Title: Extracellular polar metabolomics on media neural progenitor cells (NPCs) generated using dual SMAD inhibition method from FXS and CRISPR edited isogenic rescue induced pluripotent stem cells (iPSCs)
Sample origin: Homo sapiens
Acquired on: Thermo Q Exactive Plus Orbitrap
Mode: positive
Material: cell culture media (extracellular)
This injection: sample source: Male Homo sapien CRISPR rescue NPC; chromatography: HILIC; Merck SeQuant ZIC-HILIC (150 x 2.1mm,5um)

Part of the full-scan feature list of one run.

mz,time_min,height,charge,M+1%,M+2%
87.092,12.67,1.6e6,-,-,-
84.081,12.70,4.5e6,-,-,-
104.071,12.70,8.2e5,-,-,-
90.092,12.72,1.0e6,-,-,-
88.076,12.74,1.2e7,-,-,-
105.102,12.74,1.1e7,-,-,-
72.081,12.74,1.7e6,-,-,-
127.087,12.74,5.5e5,-,-,-
74.097,12.77,7.7e6,-,-,-
123.055,12.77,6.1e6,-,-,-
125.071,12.77,9.5e5,-,-,-
104.107,12.77,5.5e5,-,-,-
124.087,12.79,1.3e6,-,-,-
90.092,12.84,1.1e6,-,-,-
126.055,12.84,6.4e5,-,-,-
112.087,12.86,8.2e5,-,-,-
104.107,12.86,5.9e5,-,-,-
125.071,12.89,9.8e5,-,-,-
74.097,12.91,7.6e6,-,-,-
124.087,12.91,1.2e6,-,-,-
90.092,12.91,1.1e6,-,-,-
136.062,12.94,4.4e6,-,-,-
112.087,12.96,1.2e6,-,-,-
104.118,12.98,2.2e6,-,-,-
175.127,12.98,1.1e6,-,-,-
175.119,13.03,1.4e8,1,7,-
219.108,13.03,2.9e6,1,9,-
158.092,13.03,1.7e6,1,10,-
386.206,13.03,1.4e6,1,13,6
197.101,13.03,1.4e6,1,8,-
116.071,13.03,1.3e6,1,7,-
349.230,13.03,1.0e6,1,13,-
371.212,13.03,8.1e5,1,15,-
88.076,13.06,1.0e7,-,-,-
176.116,13.06,2.1e6,1,6,-
87.092,13.06,1.6e6,-,-,-
70.066,13.06,7.7e5,-,-,-
95.061,13.06,7.6e5,-,-,-
136.062,13.08,4.7e6,-,-,-
113.107,13.08,3.2e6,-,-,-
130.097,13.08,2.4e6,1,6,-
130.086,13.10,7.3e5,-,-,-
125.071,13.15,9.1e5,-,-,-
175.125,13.15,6.7e5,-,-,-
87.092,13.18,1.4e6,-,-,-
87.092,13.25,1.5e6,-,-,-
139.018,13.25,6.1e5,-,-,-
74.097,13.34,7.7e6,-,-,-
104.071,13.34,6.2e5,-,-,-
88.076,13.37,1.1e7,-,-,-
87.092,13.37,1.5e6,-,-,-
90.092,13.37,1.0e6,-,-,-
105.102,13.42,1.1e7,-,-,-
112.087,13.42,4.5e6,-,-,-
139.123,13.49,6.2e5,-,-,-
127.087,13.51,5.4e5,-,-,-
105.102,13.58,1.1e7,-,-,-
87.092,13.61,1.4e6,-,-,-
124.087,13.61,1.2e6,-,-,-
70.066,13.61,7.2e5,-,-,-
74.097,13.95,7.8e6,-,-,-
88.076,14.02,1.2e7,-,-,-
105.102,14.02,1.1e7,-,-,-
90.092,14.02,1.1e6,-,-,-
139.123,14.02,6.9e5,-,-,-
74.097,14.04,9.0e6,-,-,-
127.087,14.04,6.0e5,-,-,-
104.071,14.09,8.1e5,-,-,-
87.092,14.12,1.4e6,-,-,-
124.087,14.12,1.2e6,-,-,-
70.066,14.12,5.8e5,-,-,-
136.062,14.16,4.6e6,-,-,-
111.092,14.16,8.3e5,-,-,-
95.061,14.16,7.4e5,-,-,-
105.102,14.33,1.0e7,-,-,-
124.087,14.40,1.1e6,-,-,-
74.097,14.50,8.0e6,-,-,-
87.092,14.62,1.4e6,-,-,-
88.076,14.65,1.2e7,-,-,-
105.102,14.65,1.0e7,1,0,-
74.097,14.67,7.9e6,-,-,-
88.076,14.72,1.1e7,-,-,-
88.076,14.84,1.1e7,-,-,-
130.159,14.89,8.0e5,-,-,-
105.102,14.96,1.0e7,-,-,-
136.062,14.96,4.8e6,-,-,-
87.092,14.98,1.4e6,-,-,-
130.159,15.10,8.3e5,-,-,-
88.076,15.18,1.2e7,-,-,-
74.097,15.27,8.8e6,-,-,-
124.087,15.30,1.2e6,-,-,-
74.097,15.32,9.2e6,-,-,-
90.092,15.32,1.3e6,-,-,-
88.076,15.35,1.1e7,-,-,-
139.123,15.35,7.2e5,-,-,-
74.097,15.42,9.1e6,-,-,-
87.092,15.59,1.3e6,-,-,-
130.159,15.66,8.6e5,-,-,-
87.092,15.68,1.3e6,-,-,-
74.097,15.76,9.1e6,-,-,-
105.102,15.78,9.5e6,-,-,-
136.062,15.78,5.1e6,-,-,-
74.097,15.83,9.4e6,-,-,-
105.102,15.88,9.4e6,-,-,-
124.087,15.90,1.1e6,-,-,-
130.159,15.95,8.6e5,-,-,-
95.061,15.97,7.6e5,-,-,-
74.097,16.17,9.2e6,-,-,-
130.159,16.17,8.9e5,-,-,-
87.092,16.29,1.4e6,-,-,-
